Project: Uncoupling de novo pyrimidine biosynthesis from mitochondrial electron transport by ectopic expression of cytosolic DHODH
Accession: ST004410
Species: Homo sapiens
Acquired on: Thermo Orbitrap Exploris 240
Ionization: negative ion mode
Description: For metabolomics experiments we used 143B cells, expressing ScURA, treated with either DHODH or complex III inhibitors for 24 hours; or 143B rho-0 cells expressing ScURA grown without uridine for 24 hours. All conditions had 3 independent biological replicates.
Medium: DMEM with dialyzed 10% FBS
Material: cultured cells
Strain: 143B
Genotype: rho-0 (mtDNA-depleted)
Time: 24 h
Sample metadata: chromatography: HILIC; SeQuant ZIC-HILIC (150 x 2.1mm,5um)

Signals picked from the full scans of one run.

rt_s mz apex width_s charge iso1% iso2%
922 525.809 2.4e5 19 - - -
922 320.885 2.3e5 16 - - -
922 389.840 1.4e5 11 - - -
922 478.811 9.4e4 9 - - -
923 61.000 5.6e5 5 - - -
923 60.986 5.5e5 10 - - -
923 533.796 3.2e5 24 - - -
923 419.845 2.7e5 23 - - -
923 541.783 2.3e5 14 - - -
923 566.782 2.3e5 24 - - -
923 499.827 2.0e5 10 - - -
923 620.746 1.3e5 4 - - -
923 462.796 8.4e4 10 - - -
924 505.812 2.0e5 12 - - -
924 415.822 2.0e5 9 - - -
924 472.827 1.9e5 9 - - -
924 255.237 1.6e5 15 - - -
925 364.877 4.9e5 36 - - -
925 226.864 3.6e5 19 - - -
925 409.837 3.4e5 27 - - -
925 536.813 3.3e5 28 - - -
925 176.961 1.7e5 6 - - -
925 85.030 1.2e5 32 - - -
926 645.745 1.6e5 8 - - -
926 102.056 1.3e5 20 - - -
927 393.863 4.5e5 24 - - -
927 430.849 4.4e5 26 - - -
927 346.866 1.9e5 29 - - -
927 129.056 1.9e5 6 - - -
927 128.997 9.6e4 10 - - -
928 101.061 1.4e6 69 - - -
928 521.787 2.7e5 21 - - -
928 559.778 1.7e5 8 - - -
928 470.806 1.3e5 4 - - -
928 584.776 1.2e5 7 - - -
929 116.929 9.2e5 4 - - -
929 194.906 4.0e5 15 - - -
929 658.751 2.6e5 30 - - -
929 220.887 1.3e5 14 - - -
930 446.822 2.9e5 49 - - -
930 528.790 1.9e5 12 - - -
930 486.799 1.8e5 9 - - -
930 483.794 1.6e5 6 - - -
930 281.161 1.5e5 21 - - -
930 165.041 1.2e5 6 - - -
930 502.804 1.0e5 8 - - -
931 486.815 4.2e5 16 - - -
931 574.769 3.1e5 36 - - -
931 452.830 2.5e5 25 - - -
931 396.844 2.5e5 8 - - -
931 157.123 1.8e5 25 - - -
931 566.794 1.7e5 12 - - -
931 257.240 1.7e5 22 - - -
931 450.809 1.6e5 12 - - -
931 536.777 1.3e5 6 - - -
931 143.071 1.0e5 10 - - -
932 472.807 1.4e5 18 - - -
932 388.857 1.1e5 7 - - -
933 258.913 9.9e5 56 - - -
933 478.840 2.0e5 47 - - -
933 131.071 1.0e5 11 - - -
934 342.895 3.4e5 46 - - -
934 366.862 1.7e5 9 - - -
934 547.768 1.6e5 21 - - -
934 427.831 1.3e5 12 - - -
934 516.797 1.2e5 8 - - -
935 166.054 3.8e5 15 - - -
935 407.835 3.1e5 16 - - -
935 298.906 2.8e5 42 - - -
935 96.009 1.1e5 9 - - -
936 156.946 9.7e5 57 - - -
936 185.118 1.2e5 19 - - -
937 380.851 3.7e5 28 - - -
937 171.103 2.3e5 10 - - -
937 688.732 2.1e5 13 - - -
937 326.851 2.1e5 9 - - -
937 539.781 1.8e5 16 - - -
937 500.822 1.6e5 9 - - -
937 82.030 1.4e5 10 - - -
937 185.155 1.3e5 23 - - -
938 226.862 3.9e5 19 - - -
938 468.805 2.5e5 23 - - -
939 89.024 4.5e5 17 - - -
939 260.880 1.9e5 20 - - -
939 582.768 1.9e5 22 - - -
939 61.011 1.4e5 9 - - -
939 60.986 5.4e5 9 - - -
939 61.000 4.9e5 9 - - -
939 274.887 4.2e5 34 - - -
940 253.217 2.2e5 43 - - -
940 544.812 1.9e5 34 - - -
940 87.045 1.8e5 35 - - -
940 74.025 1.6e5 25 - - -
940 480.814 1.0e5 8 - - -
942 502.789 1.9e5 14 - - -
943 340.858 2.3e5 25 - - -
943 85.029 2.0e5 24 - - -
943 674.750 1.6e5 23 - - -
944 536.776 2.2e5 9 - - -
944 636.794 2.0e5 28 - - -
944 494.814 2.0e5 32 - - -
945 354.853 1.8e5 10 - - -
945 237.134 1.8e5 31 - - -
945 396.825 1.8e5 8 - - -
945 359.871 9.8e4 8 - - -
946 438.848 4.3e5 22 - - -
946 184.961 2.2e5 37 - - -
946 249.885 1.5e5 26 - - -
946 293.176 9.0e4 7 - - -
947 468.817 2.3e5 7 - - -
947 89.043 1.8e5 9 - - -
947 314.880 1.2e5 5 - - -
947 220.887 1.2e5 8 - - -
948 236.931 7.4e5 78 - - -
948 60.986 5.3e5 4 - - -
948 94.993 2.0e5 36 - - -
948 281.249 1.6e5 25 - - -
949 116.929 5.9e5 5 - - -
949 560.786 1.8e5 23 - - -
950 462.796 1.8e5 17 - - -
951 218.921 3.3e5 55 - - -
952 652.768 3.0e5 29 - - -
952 257.240 2.5e5 7 - - -
952 269.249 1.1e5 9 - - -
955 432.840 3.3e5 31 - - -
955 234.894 2.6e5 12 - - -
955 60.999 3.8e5 6 - - -
955 165.041 1.5e5 7 - - -
956 416.866 6.4e5 42 - - -
956 214.937 4.3e5 37 - - -
956 614.812 3.2e5 38 - - -
956 94.990 1.8e5 26 - - -
957 630.786 2.2e5 36 - - -
957 297.243 2.1e5 25 - - -
958 592.830 4.6e5 46 - - -
958 410.858 3.0e5 35 - - -
958 252.905 2.3e5 25 - - -
958 281.161 1.6e5 8 - - -
959 432.830 1.3e5 7 - - -
960 156.946 1.4e6 14 - - -
960 454.822 2.5e5 31 - - -
962 212.912 4.5e5 36 - - -
962 199.134 1.6e5 7 - - -
962 213.150 1.4e5 8 - - -
963 184.961 1.8e5 24 - - -
963 276.911 1.1e5 14 - - -
963 143.071 9.1e4 6 - - -
964 564.841 1.4e5 4 - - -
964 166.994 1.0e5 11 - - -
965 394.884 8.7e5 91 - - -
966 78.959 4.0e5 11 - - -
966 388.876 2.5e5 29 - - -
967 109.041 3.6e5 12 - - -
967 74.025 2.1e5 28 - - -
967 84.009 2.0e5 41 - - -
968 60.987 5.1e5 5 - - -
968 586.822 2.1e5 22 - - -
970 106.041 4.4e5 7 - - -
970 96.009 1.6e5 11 - - -
970 254.929 1.7e5 23 - - -
970 216.934 1.1e5 7 - - -
971 78.959 3.8e5 16 - - -
971 157.087 1.5e5 25 - - -
972 608.804 2.1e5 28 - - -
972 131.071 1.6e5 24 - - -
973 176.961 3.7e5 7 - - -
975 790.775 1.2e5 7 - - -
976 351.923 1.6e5 8 - - -
977 241.217 1.8e5 37 - - -
977 162.960 1.1e5 7 - - -
979 394.871 2.4e5 68 - - -
979 768.794 1.9e5 41 - - -
980 191.020 2.8e5 51 - - -
980 117.019 2.1e5 90 - - -
980 270.907 1.1e5 7 - - -
981 90.971 2.6e5 27 - - -
981 237.134 1.3e5 17 - - -
981 143.071 1.2e5 9 - - -
982 226.861 3.5e5 22 - - -
982 98.967 1.7e5 84 - - -
982 352.924 1.0e5 6 - - -
983 61.000 5.1e5 17 - - -
983 61.004 1.4e5 18 - - -
984 109.041 4.8e5 17 - - -
984 82.030 2.1e5 24 - - -
984 96.009 1.6e5 8 - - -
984 91.030 1.4e5 8 - - -
985 249.885 1.5e5 13 - - -
985 60.991 8.2e5 5 - - -
985 297.243 2.1e5 42 - - -
985 89.043 1.1e5 10 - - -
986 94.993 2.2e5 18 - - -
987 372.889 2.7e5 62 - - -
987 636.848 1.5e5 14 - - -
987 254.929 1.5e5 13 - - -
987 157.087 1.3e5 16 - - -
987 74.994 1.1e5 10 - - -
988 548.866 9.6e5 78 - - -
988 257.240 2.1e5 6 - - -
988 570.836 1.9e5 22 - - -
988 550.842 1.3e5 12 - - -
988 248.887 1.1e5 12 - - -
989 86.025 1.3e5 17 - - -
990 78.959 3.6e5 26 - - -
991 269.249 1.4e5 20 - - -
991 392.876 1.2e5 10 - - -
992 570.848 6.4e5 73 - - -
992 746.812 2.6e5 25 - - -
992 293.176 1.2e5 9 - - -
993 83.025 7.3e5 13 - - -
993 68.014 2.8e5 7 - - -
993 281.249 2.6e5 5 - - -
993 95.025 1.7e5 6 - - -
994 131.071 1.3e5 6 - - -
995 60.986 6.6e5 12 - - -
996 372.902 1.3e6 100 - - -
997 74.994 1.2e5 10 - - -
998 351.923 1.3e5 8 - - -
999 396.860 1.6e5 29 - - -
1000 724.830 2.7e5 54 - - -
1000 213.150 1.0e5 7 - - -
1000 101.061 1.4e6 25 - - -
1000 87.009 2.3e5 26 - - -
1001 214.937 4.9e5 78 - - -
1002 60.986 5.1e5 8 - - -
1002 572.824 1.7e5 8 - - -
1002 254.929 1.5e5 8 - - -
1003 274.882 1.0e6 30 - - -
1003 75.009 5.1e5 36 - - -
1005 374.878 2.8e5 61 - - -
1006 234.936 2.9e5 22 - - -
1006 216.925 2.0e5 56 - - -
1007 96.970 6.7e5 23 - - -
1007 116.929 6.7e5 5 - - -
1007 768.794 2.3e5 9 - - -
1007 143.071 1.5e5 11 - - -
1008 94.991 1.9e5 52 - - -
1009 526.884 8.6e5 51 - - -
1009 78.959 3.6e5 6 - - -
1009 272.924 2.1e5 44 - - -
1009 614.812 1.8e5 16 - - -
1009 410.857 1.2e5 7 - - -
1010 156.946 1.3e6 23 - - -
1010 227.202 3.0e5 13 - - -
1010 96.009 1.4e5 21 - - -
1011 61.000 5.8e5 4 - - -
1011 432.831 1.4e5 7 - - -
1011 185.155 1.2e5 19 - - -
1012 226.861 3.3e5 23 - - -
1012 388.867 2.1e5 15 - - -
1012 658.830 1.6e5 12 - - -
1012 60.968 1.5e5 8 - - -
1012 352.924 1.3e5 16 - - -
1013 83.025 5.0e5 7 - - -
1013 109.041 4.0e5 13 - - -
1013 257.240 1.7e5 8 - - -
1014 256.918 1.7e5 67 - - -
1016 96.960 1.1e5 9 - - -
1016 115.040 2.9e5 15 - - -
1016 548.854 2.0e5 13 - - -
1018 60.986 5.3e5 11 - - -
1018 254.929 1.8e5 9 - - -
1019 109.041 3.8e5 6 - - -
1019 85.029 2.4e5 19 - - -
1019 61.003 2.2e5 44 - - -
1019 410.849 2.2e5 80 - - -
1019 249.885 1.6e5 35 - - -
1020 248.887 1.6e5 21 - - -
1021 184.961 1.9e5 47 - - -
1023 60.986 5.8e5 6 - - -
1023 83.025 5.6e5 4 - - -
1023 106.041 4.1e5 4 - - -
1023 68.014 2.5e5 7 - - -
1023 136.052 2.0e5 7 - - -
1023 216.925 2.0e5 14 - - -
1023 82.030 1.7e5 23 - - -
1023 608.795 1.7e5 7 - - -
1023 97.041 1.3e5 6 - - -
1024 216.934 1.6e5 8 - - -
1025 297.244 1.5e5 8 - - -
1026 416.853 1.5e5 8 - - -
1026 60.968 1.3e5 11 - - -
1027 112.986 3.2e5 55 - - -
1027 165.041 1.8e5 10 - - -
1027 166.994 1.2e5 13 - - -
1028 157.087 1.3e5 9 - - -
1029 230.914 2.7e5 47 - - -
1029 94.992 1.5e5 20 - - -
1030 78.959 3.2e5 26 - - -
1030 241.217 1.8e5 55 - - -
1030 570.835 1.8e5 8 - - -
1030 270.907 1.3e5 10 - - -
1030 254.929 2.3e5 8 - - -
1031 91.022 7.1e5 179 - - -
1032 283.259 1.7e5 11 - - -
1034 297.243 1.6e5 19 - - -
1035 131.071 9.7e4 5 - - -
1036 80.965 4.1e5 114 - - -
1036 234.923 3.1e5 18 - - -
1036 184.961 1.6e5 4 - - -
1037 102.064 1.2e5 8 - - -
1038 61.000 6.0e5 6 - - -
1038 249.885 1.1e5 11 - - -
1038 60.974 1.1e5 5 - - -
1039 281.249 2.5e5 30 - - -
1041 226.862 4.5e5 33 - - -
1042 185.118 1.6e5 6 - - -
1043 61.000 4.9e5 6 - - -
1043 61.001 2.2e5 18 - - -
1043 86.025 1.8e5 16 - - -
1043 248.887 1.4e5 9 - - -
1044 116.929 8.5e5 7 - - -
1044 122.968 1.3e5 11 - - -
1046 255.237 1.7e5 11 - - -
1046 746.812 1.2e5 7 - - -
1047 61.000 5.3e5 4 - - -
1047 106.041 2.5e5 8 - - -
1047 257.240 2.2e5 52 - - -
1047 85.030 2.2e5 31 - - -
1047 102.056 1.6e5 7 - - -
1048 235.121 3.7e5 19 - - -
1048 101.024 2.7e5 32 - - -
1048 614.812 2.0e5 10 - - -
1048 115.076 1.3e5 10 - - -
1048 292.192 1.3e5 6 - - -
1049 196.939 1.4e6 33 - - -
1049 221.155 2.5e5 16 - - -
1049 143.071 1.3e5 6 - - -
1049 269.249 1.2e5 6 - - -
1050 156.946 7.5e5 21 - - -
1050 184.961 2.0e5 7 - - -
1052 166.054 5.7e5 23 - - -
1052 98.967 2.2e5 18 - - -
1052 61.004 1.7e5 23 - - -
1052 61.004 1.7e5 10 - - -
1053 199.134 1.2e5 8 - - -
1054 84.009 2.0e5 12 - - -
1055 157.123 2.2e5 35 - - -
1057 174.959 1.8e5 6 - - -
1057 256.918 1.6e5 9 - - -
1058 94.993 1.9e5 44 - - -
1059 87.009 1.9e5 11 - - -
1060 438.848 2.2e5 48 - - -
1060 117.019 1.7e5 7 - - -
1060 342.895 1.5e5 6 - - -
1060 614.812 1.3e5 10 - - -
1060 60.991 8.6e5 7 - - -
1060 165.041 1.9e5 12 - - -
1060 297.244 1.8e5 16 - - -
1063 194.906 1.3e6 4 - - -
1063 100.986 5.1e5 4 - - -
1064 184.961 1.9e5 30 - - -
1064 74.025 1.9e5 12 - - -
1064 87.045 1.7e5 47 - - -
1067 78.959 2.3e5 13 - - -
1067 212.912 1.8e5 8 - - -
1067 185.155 1.5e5 7 - - -
1068 258.913 8.0e5 41 - - -
1068 188.939 4.0e5 4 - - -
1069 60.968 1.6e5 4 - - -
1070 274.887 1.4e5 8 - - -
1071 156.946 4.1e5 21 - - -
1072 129.056 2.2e5 15 - - -
1072 98.967 1.8e5 13 - - -
1072 143.071 1.6e5 6 - - -
1073 281.249 2.1e5 10 - - -
1073 241.217 1.8e5 21 - - -
1074 87.009 2.0e5 5 - - -
1075 194.906 8.4e5 9 - - -
1076 84.009 2.4e5 40 - - -
1077 334.896 5.8e5 4 - - -
1077 364.877 3.0e5 21 - - -
1077 298.906 2.1e5 26 - - -
1077 342.895 1.8e5 12 - - -
1077 430.848 1.8e5 9 - - -
1077 255.237 1.7e5 14 - - -
1077 185.118 2.0e5 17 - - -
1078 196.939 1.4e6 10 - - -
1080 117.019 2.0e5 28 - - -
1081 86.975 1.8e5 14 - - -
1081 85.030 1.5e5 9 - - -
1081 641.091 1.3e5 10 - - -
1082 94.993 1.8e5 9 - - -
1083 297.243 2.2e5 9 - - -
1083 293.176 1.6e5 10 - - -
1083 128.997 1.5e5 10 - - -
1084 205.160 5.4e5 17 - - -
1084 255.237 1.7e5 9 - - -
1085 269.212 4.1e5 9 - - -
1086 102.056 1.7e5 18 - - -
1086 281.161 1.6e5 12 - - -
1087 226.862 4.9e5 53 - - -
1088 206.047 1.6e5 6 - - -
1088 281.249 1.5e5 11 - - -
1089 196.939 9.4e5 17 - - -
1089 244.906 2.2e5 10 - - -
1089 74.025 2.1e5 14 - - -
1089 206.950 1.5e5 9 - - -
1090 98.967 1.6e5 6 - - -
1091 60.981 1.9e5 16 - - -
